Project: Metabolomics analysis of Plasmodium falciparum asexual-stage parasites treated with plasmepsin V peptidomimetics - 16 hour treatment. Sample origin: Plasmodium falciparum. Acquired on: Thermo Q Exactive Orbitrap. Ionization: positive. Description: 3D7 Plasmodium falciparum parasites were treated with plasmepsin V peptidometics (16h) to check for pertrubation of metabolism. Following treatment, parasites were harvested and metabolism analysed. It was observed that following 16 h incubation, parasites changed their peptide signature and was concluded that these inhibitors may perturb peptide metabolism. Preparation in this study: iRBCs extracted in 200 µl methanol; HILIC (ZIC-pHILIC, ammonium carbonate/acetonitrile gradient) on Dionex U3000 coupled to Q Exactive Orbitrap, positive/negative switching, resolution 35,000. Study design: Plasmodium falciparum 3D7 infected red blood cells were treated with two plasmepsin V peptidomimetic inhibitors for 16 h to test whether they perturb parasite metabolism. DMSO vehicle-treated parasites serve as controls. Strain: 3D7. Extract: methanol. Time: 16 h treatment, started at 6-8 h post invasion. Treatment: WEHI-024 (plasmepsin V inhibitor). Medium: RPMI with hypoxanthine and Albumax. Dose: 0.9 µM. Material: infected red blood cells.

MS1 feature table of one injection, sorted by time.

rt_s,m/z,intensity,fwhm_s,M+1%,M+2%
1698,340.840,1.1e5,8,-,-
1698,227.128,1.0e5,13,-,-
1700,332.257,2.6e5,6,-,-
1700,566.929,1.0e5,7,-,-
1703,340.691,1.9e5,10,-,-
1703,163.133,7.5e4,6,-,-
1704,327.008,1.7e5,9,-,-
1704,497.337,1.4e5,8,-,-
1704,340.423,1.3e5,4,-,-
1705,218.154,1.1e5,11,-,-
1705,277.730,1.0e5,7,-,-
1706,129.102,6.9e4,5,-,-
1706,150.091,6.8e4,9,-,-
1707,152.070,8.6e4,10,-,-
1707,222.112,6.1e4,15,-,-
1707,179.064,6.0e4,11,-,-
1708,136.075,6.4e4,11,-,-
1708,453.429,3.9e4,6,-,-
1709,258.134,6.7e4,19,-,-
1710,131.118,4.2e4,28,-,-
1711,158.096,8.6e4,14,-,-
1711,217.180,4.7e4,11,-,-
1711,294.206,3.6e4,14,-,-
1712,122.060,3.3e5,17,10,-
1712,120.055,9.5e4,14,-,-
1712,304.248,5.3e4,66,-,-
1712,173.081,4.6e4,29,-,-
1712,185.042,4.4e4,10,-,-
1713,592.800,5.6e4,11,-,-
1713,209.140,3.7e4,9,-,-
1713,969.272,3.6e4,6,-,-
1714,885.291,4.0e4,11,-,-
1715,216.133,7.5e4,20,-,-
1715,138.066,3.6e4,17,-,-
1716,937.775,5.9e4,10,-,-
1716,168.123,3.7e4,9,-,-
1717,227.212,6.2e4,9,-,-
1717,340.327,6.0e4,9,-,-
1717,340.179,5.4e4,8,-,-
1717,453.448,4.6e4,6,-,-
1717,453.221,4.0e4,7,-,-
1718,121.072,1.8e5,49,-,-
1718,235.119,1.6e5,22,-,-
1718,165.066,1.2e5,20,-,-
1718,193.142,5.8e4,24,-,-
1718,163.075,4.6e4,7,-,-
1718,453.892,3.8e4,9,-,-
1718,135.101,3.6e4,4,-,-
1719,413.288,4.3e4,17,-,-
1719,150.112,4.2e4,25,-,-
1719,874.300,3.6e4,12,-,-
1720,1032.750,3.9e4,13,-,-
1722,118.086,5.6e4,72,-,-
1722,122.081,4.6e4,19,-,-
1723,630.547,3.9e4,9,-,-
1725,148.039,3.9e4,13,-,-
1728,1116.734,3.6e4,7,-,-
1731,675.336,3.8e4,14,-,-
1731,1083.752,3.6e4,4,-,-
1734,233.915,3.8e4,15,-,-
1736,938.273,3.5e4,11,-,-
1739,130.966,8.3e4,57,-,-
1739,422.890,3.5e4,14,-,-
1740,592.831,3.7e4,9,-,-
1741,1158.722,3.9e4,15,-,-
1741,782.774,3.6e4,9,-,-
1742,466.843,4.7e4,9,-,-
1742,801.310,4.1e4,9,-,-
1746,435.854,4.0e4,19,-,-
1749,340.315,3.6e4,20,-,-
1751,131.118,3.6e4,31,-,-
1752,185.042,3.9e4,19,-,-
1753,581.837,3.5e4,34,-,-
1755,633.849,4.5e4,25,-,-
1756,132.965,3.5e4,15,-,-
1757,340.191,4.7e4,6,-,-
1757,227.138,4.0e4,4,-,-
1758,251.164,6.7e4,21,-,-
1758,1116.737,3.7e4,5,-,-
1759,580.365,4.1e4,5,-,-
1759,528.855,3.7e4,15,-,-
1760,696.818,3.6e4,10,-,-
1763,453.410,4.9e4,6,-,-
1763,340.339,3.8e4,8,-,-
1766,453.892,4.2e4,11,-,-
1771,612.835,5.0e4,21,-,-
1771,317.172,3.8e4,18,-,-
1772,225.196,8.4e4,43,-,-
1774,453.410,5.1e4,11,-,-
1774,435.854,4.9e4,5,-,-
1774,748.328,3.8e4,51,-,-
1774,1273.700,3.7e4,10,-,-
1777,340.315,4.0e4,23,-,-
1780,1011.764,3.9e4,7,-,-
1783,495.882,5.3e4,24,-,-
1784,675.338,4.2e4,7,-,-
1786,340.328,4.8e4,15,-,-
1786,1032.751,4.7e4,10,-,-
1788,698.791,4.9e4,17,-,-
1789,1011.765,3.5e4,12,-,-
1791,453.409,5.1e4,10,-,-
1792,239.127,3.7e4,24,-,-
1798,413.288,4.1e4,11,-,-
1798,874.301,4.1e4,18,-,-
1800,759.319,5.6e4,20,-,-
1800,969.777,4.5e4,8,-,-
1801,539.847,3.8e4,9,-,-
1801,340.203,3.7e4,32,-,-
1802,927.284,4.9e4,16,-,-
1802,1125.746,4.4e4,15,-,-
1805,969.273,4.0e4,35,-,-
1807,453.409,5.6e4,11,-,-
1808,398.884,3.9e4,16,-,-
1808,444.874,3.7e4,17,-,-
1810,1189.721,4.0e4,13,-,-
1811,1158.718,3.6e4,14,-,-
1814,854.793,4.1e4,6,-,-
1814,698.790,4.1e4,30,-,-
1815,717.329,4.9e4,12,-,-
1815,1032.752,4.2e4,8,-,-
1817,163.133,4.0e4,12,-,-
1818,528.855,4.6e4,25,-,-
1821,748.328,4.3e4,5,-,-
1821,1095.249,3.6e4,22,71,-
1822,948.767,4.4e4,5,-,-
1822,874.300,4.2e4,9,-,-
1822,340.191,3.8e4,20,-,-
1822,1000.275,3.6e4,21,-,-
1823,1262.710,5.2e4,24,-,-
1823,717.830,4.9e4,6,-,-
1824,927.285,5.1e4,10,-,-
1824,832.310,5.0e4,27,-,-
1824,675.338,4.6e4,11,-,-
1824,885.291,3.9e4,8,-,-
1825,163.075,3.6e4,5,-,-
1826,696.816,5.6e4,10,-,-
1826,706.337,4.5e4,9,-,-
1826,1242.700,4.0e4,5,-,-
1826,342.265,3.7e4,19,-,-
1828,1273.698,3.7e4,13,-,-
1829,435.854,4.3e4,20,-,-
1829,581.837,4.3e4,25,-,-
1829,340.203,3.9e4,19,-,-
1830,198.128,1.7e5,35,-,-
1830,506.873,8.3e4,19,-,-
1830,251.164,7.9e4,18,-,-
1830,495.882,7.2e4,15,-,-
1830,475.873,5.5e4,10,-,-
1830,185.042,4.7e4,7,-,-
1830,317.172,4.5e4,4,-,-
1831,748.328,3.7e4,17,-,-
1834,453.410,5.6e4,9,-,-
1834,340.190,5.4e4,17,-,-
1834,453.237,4.3e4,19,-,-
1834,227.138,4.1e4,6,-,-
1835,340.177,3.7e4,11,-,-
1836,340.315,4.1e4,23,26,-
1838,664.346,4.1e4,8,-,-
1838,453.428,3.6e4,12,-,-
1839,1011.267,4.3e4,21,-,-
1840,1063.749,6.3e4,13,-,-
1840,1053.256,3.5e4,29,-,-
1841,832.811,3.5e4,12,-,-
1843,132.965,4.3e4,8,-,-
1843,340.326,3.8e4,12,-,-
1843,1200.714,3.5e4,11,-,-
1848,759.821,4.5e4,10,-,-
1848,1209.729,3.6e4,16,-,-
1849,393.863,6.7e4,60,-,-
1851,760.789,4.1e4,14,-,-
1856,969.776,4.7e4,10,-,-
1859,1083.756,6.1e4,17,-,-
1859,539.847,4.6e4,19,-,-
1859,996.767,4.1e4,8,-,-
1860,1189.722,5.2e4,25,-,-
1860,801.813,5.0e4,19,-,-
1860,927.783,3.7e4,8,-,-
1861,969.274,4.0e4,11,-,-
1862,130.966,6.8e4,10,-,-
1863,749.801,4.1e4,6,-,-
1864,528.855,3.6e4,22,-,-
1865,948.766,5.0e4,27,-,-
1865,791.791,3.6e4,26,-,-
1866,340.203,4.5e4,20,-,-
1867,916.292,3.5e4,19,-,-
1868,665.817,4.3e4,14,-,-
1869,633.346,3.5e4,45,-,-
1870,1116.731,4.9e4,18,-,-
1870,843.802,3.9e4,44,-,-
1871,622.356,3.6e4,18,40,-
1872,1242.701,4.8e4,32,-,-
1874,497.855,3.5e4,16,-,-
1875,453.410,6.2e4,40,-,-
1876,682.518,5.4e4,35,-,-
1876,760.790,4.3e4,19,-,-
1878,1273.700,4.7e4,15,-,-
1878,444.873,3.8e4,9,-,-
1878,121.072,3.7e4,5,-,-
1880,340.179,3.9e4,7,-,-
1886,1083.756,6.6e4,14,-,-
